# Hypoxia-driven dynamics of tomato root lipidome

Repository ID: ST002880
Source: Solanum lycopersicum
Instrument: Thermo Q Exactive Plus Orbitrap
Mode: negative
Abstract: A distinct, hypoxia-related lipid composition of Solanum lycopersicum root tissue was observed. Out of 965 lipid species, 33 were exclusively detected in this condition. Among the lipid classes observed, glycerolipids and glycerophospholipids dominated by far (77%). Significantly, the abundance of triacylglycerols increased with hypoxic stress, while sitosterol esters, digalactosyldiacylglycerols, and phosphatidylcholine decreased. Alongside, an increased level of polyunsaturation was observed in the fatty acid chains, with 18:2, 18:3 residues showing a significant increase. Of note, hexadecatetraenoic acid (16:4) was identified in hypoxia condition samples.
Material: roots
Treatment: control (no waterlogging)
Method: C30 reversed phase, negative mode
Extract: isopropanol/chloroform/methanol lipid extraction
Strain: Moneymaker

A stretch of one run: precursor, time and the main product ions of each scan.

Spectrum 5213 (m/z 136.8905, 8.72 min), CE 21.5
strong (>30%): 93.033 136.891
weak (<5%): 54.914 107.997

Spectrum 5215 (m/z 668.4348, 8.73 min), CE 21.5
strong (>30%): 163.033
medium (5-30%): 164.036

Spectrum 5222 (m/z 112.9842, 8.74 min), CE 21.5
strong (>30%): 68.994
medium (5-30%): 112.984

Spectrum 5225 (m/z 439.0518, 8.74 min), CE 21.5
strong (>30%): 112.984 325.059
medium (5-30%): 68.994
weak (<5%): 162.026 163.033

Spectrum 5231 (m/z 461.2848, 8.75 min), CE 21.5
strong (>30%): 70.952 415.281
medium (5-30%): 70.956 149.894 154.083 163.033 219.109

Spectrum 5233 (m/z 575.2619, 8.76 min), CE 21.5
strong (>30%): 71.020 115.919 158.975
medium (5-30%): 100.932 163.032 295.229 368.763 435.694 442.474 506.765

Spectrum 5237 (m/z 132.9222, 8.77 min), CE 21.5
strong (>30%): 115.919
medium (5-30%): 100.932 132.922
weak (<5%): 116.919

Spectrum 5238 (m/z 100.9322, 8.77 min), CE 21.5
strong (>30%): 100.932
medium (5-30%): 99.924 100.925
weak (<5%): 100.902 100.966

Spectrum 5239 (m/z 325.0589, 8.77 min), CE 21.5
strong (>30%): 325.059
medium (5-30%): 162.025 163.033
weak (<5%): 161.017

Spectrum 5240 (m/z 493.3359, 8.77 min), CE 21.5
strong (>30%): 493.336
weak (<5%): 96.959

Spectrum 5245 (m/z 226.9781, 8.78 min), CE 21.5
strong (>30%): 112.984
medium (5-30%): 209.117
weak (<5%): 68.994 135.040 158.974 168.894

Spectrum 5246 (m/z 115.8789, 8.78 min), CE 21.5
strong (>30%): 99.924
medium (5-30%): 70.478 115.881

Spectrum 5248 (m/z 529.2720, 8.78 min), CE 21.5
strong (>30%): 112.984
medium (5-30%): 68.994 163.033 501.350
weak (<5%): 100.887 115.046 158.199 174.789 222.267 328.868

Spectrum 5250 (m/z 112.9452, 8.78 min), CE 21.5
strong (>30%): 68.994
weak (<5%): 69.573

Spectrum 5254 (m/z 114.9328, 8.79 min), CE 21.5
strong (>30%): 99.924 114.933
medium (5-30%): 68.994 97.930

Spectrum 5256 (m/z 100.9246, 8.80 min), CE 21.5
strong (>30%): 100.932
medium (5-30%): 99.924 100.925
weak (<5%): 100.898

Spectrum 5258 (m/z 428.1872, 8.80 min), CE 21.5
strong (>30%): 99.924 115.919 144.922 383.190
medium (5-30%): 100.932 383.992
weak (<5%): 116.928 383.139

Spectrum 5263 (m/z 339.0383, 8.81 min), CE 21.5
strong (>30%): 176.004 339.038
medium (5-30%): 163.113 177.012 248.826
weak (<5%): 82.906 163.032 247.816 317.905 321.210

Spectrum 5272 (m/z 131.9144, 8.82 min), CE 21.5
strong (>30%): 115.919
medium (5-30%): 100.932
weak (<5%): 99.924

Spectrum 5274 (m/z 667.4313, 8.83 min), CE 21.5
strong (>30%): 163.033
medium (5-30%): 667.435
weak (<5%): 70.986 384.193

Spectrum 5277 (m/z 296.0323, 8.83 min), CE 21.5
strong (>30%): 296.032
weak (<5%): 195.135 217.975 224.286 229.736

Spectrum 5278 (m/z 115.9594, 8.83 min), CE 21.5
strong (>30%): 69.036 99.924
weak (<5%): 115.958

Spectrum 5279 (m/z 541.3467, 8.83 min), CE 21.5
strong (>30%): 163.033 541.347
medium (5-30%): 69.078 69.082 513.351
weak (<5%): 147.055 158.974 162.024 253.216 383.191

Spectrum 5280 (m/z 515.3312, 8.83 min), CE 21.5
strong (>30%): 163.032 515.331
medium (5-30%): 147.055 246.964 487.336
weak (<5%): 71.060 115.919 175.214 273.107 385.222

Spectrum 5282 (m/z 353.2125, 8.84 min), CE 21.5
strong (>30%): 353.212
medium (5-30%): 70.140
weak (<5%): 73.259 94.352 115.400 309.047

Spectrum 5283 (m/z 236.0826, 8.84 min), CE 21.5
strong (>30%): 176.024 178.040
medium (5-30%): 91.930 103.919 145.930 146.938 174.009 190.928 194.036 236.084

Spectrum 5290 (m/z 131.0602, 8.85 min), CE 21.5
strong (>30%): 113.925 131.060
medium (5-30%): 87.044 99.924
weak (<5%): 55.940 57.970 85.064 98.938

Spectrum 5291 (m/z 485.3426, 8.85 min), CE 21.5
strong (>30%): 115.919 158.974 485.343
medium (5-30%): 53.928 69.034 69.039 100.932 325.060
weak (<5%): 116.919 159.975

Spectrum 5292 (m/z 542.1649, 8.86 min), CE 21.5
strong (>30%): 99.924 163.033 199.850 200.858
medium (5-30%): 158.974 164.036 383.190 483.115 513.350 514.354

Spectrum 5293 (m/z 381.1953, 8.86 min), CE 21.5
strong (>30%): 381.196
medium (5-30%): 114.933 163.032 339.074
weak (<5%): 88.962 111.953 176.789 217.044 231.116 370.324

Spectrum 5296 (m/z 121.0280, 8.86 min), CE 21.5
strong (>30%): 121.028
weak (<5%): 65.997 77.966 94.028

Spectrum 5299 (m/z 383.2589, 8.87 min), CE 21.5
strong (>30%): 116.927 383.258
medium (5-30%): 99.924 115.919 339.200 371.190

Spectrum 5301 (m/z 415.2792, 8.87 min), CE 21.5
strong (>30%): 163.033 415.279
medium (5-30%): 387.284
weak (<5%): 147.055 162.024 353.297

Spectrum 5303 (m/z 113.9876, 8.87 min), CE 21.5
strong (>30%): 68.994 69.998 97.930
medium (5-30%): 113.988

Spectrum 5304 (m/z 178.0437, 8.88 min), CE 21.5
strong (>30%): 162.025 178.044
medium (5-30%): 134.874 146.047
weak (<5%): 55.962 84.989 107.909 134.987 163.029

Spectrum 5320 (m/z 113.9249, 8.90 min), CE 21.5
strong (>30%): 113.925
medium (5-30%): 68.994 69.998 97.930

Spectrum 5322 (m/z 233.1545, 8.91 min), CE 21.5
strong (>30%): 233.154
weak (<5%): 83.049 98.948 152.929 163.032 164.039 188.942 195.202 200.902 215.953

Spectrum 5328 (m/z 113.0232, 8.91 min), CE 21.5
strong (>30%): 68.994

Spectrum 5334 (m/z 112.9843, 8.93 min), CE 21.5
strong (>30%): 68.994
medium (5-30%): 112.984

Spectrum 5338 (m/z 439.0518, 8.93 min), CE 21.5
strong (>30%): 112.984 325.059
weak (<5%): 68.994 162.025 163.033

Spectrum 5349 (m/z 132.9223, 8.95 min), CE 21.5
strong (>30%): 115.919
medium (5-30%): 100.932 132.922
weak (<5%): 116.919

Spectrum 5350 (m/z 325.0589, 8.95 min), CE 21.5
strong (>30%): 325.059
medium (5-30%): 162.025 163.032
weak (<5%): 161.017

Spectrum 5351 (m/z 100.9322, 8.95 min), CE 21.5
strong (>30%): 100.932
weak (<5%): 70.787

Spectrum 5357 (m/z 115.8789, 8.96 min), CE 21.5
strong (>30%): 68.993 99.924
medium (5-30%): 68.988 115.876

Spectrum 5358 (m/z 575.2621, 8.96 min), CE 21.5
strong (>30%): 115.920 158.975 163.032
medium (5-30%): 75.952 100.932

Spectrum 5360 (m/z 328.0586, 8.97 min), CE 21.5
strong (>30%): 328.058
medium (5-30%): 70.037 162.025 163.028 164.020 165.024 165.978
weak (<5%): 164.035 166.031 270.882

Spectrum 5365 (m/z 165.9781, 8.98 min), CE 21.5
strong (>30%): 165.978
weak (<5%): 57.974 134.006

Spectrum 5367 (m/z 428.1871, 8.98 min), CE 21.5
strong (>30%): 99.924 115.919 144.922 383.190
medium (5-30%): 100.932
weak (<5%): 116.927 383.994

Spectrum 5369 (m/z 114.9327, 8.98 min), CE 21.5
strong (>30%): 99.924 114.933
medium (5-30%): 68.994 97.930

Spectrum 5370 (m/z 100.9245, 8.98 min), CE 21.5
strong (>30%): 100.925
medium (5-30%): 68.944 68.948

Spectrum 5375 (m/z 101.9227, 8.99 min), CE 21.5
strong (>30%): 99.924 101.923

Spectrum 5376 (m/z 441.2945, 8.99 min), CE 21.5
strong (>30%): 441.295
medium (5-30%): 70.953 112.984 163.032 327.058 413.301
weak (<5%): 147.056 159.055 162.025 405.882

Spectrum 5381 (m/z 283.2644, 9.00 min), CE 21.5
strong (>30%): 283.264
weak (<5%): 283.000 283.198

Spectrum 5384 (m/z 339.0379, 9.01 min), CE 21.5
strong (>30%): 339.038
medium (5-30%): 163.111 176.004 177.012 248.826
weak (<5%): 112.985 321.206

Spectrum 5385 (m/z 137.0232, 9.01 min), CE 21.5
strong (>30%): 93.033 137.023
medium (5-30%): 108.020 120.914

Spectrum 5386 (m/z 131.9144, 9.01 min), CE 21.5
strong (>30%): 115.919
medium (5-30%): 99.924 100.932

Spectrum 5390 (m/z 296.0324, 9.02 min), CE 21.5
strong (>30%): 296.032
weak (<5%): 69.908 71.925 97.001

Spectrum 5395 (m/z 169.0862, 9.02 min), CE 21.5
strong (>30%): 125.096 169.086
medium (5-30%): 57.984 71.049 74.993 77.983 125.060

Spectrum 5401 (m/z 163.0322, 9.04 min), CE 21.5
strong (>30%): 163.032
medium (5-30%): 118.923 118.991 119.049
weak (<5%): 68.899 101.923 117.918 119.922

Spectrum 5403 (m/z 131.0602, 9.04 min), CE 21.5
strong (>30%): 113.925 131.060
medium (5-30%): 70.967 87.044 98.938 99.924
weak (<5%): 85.065
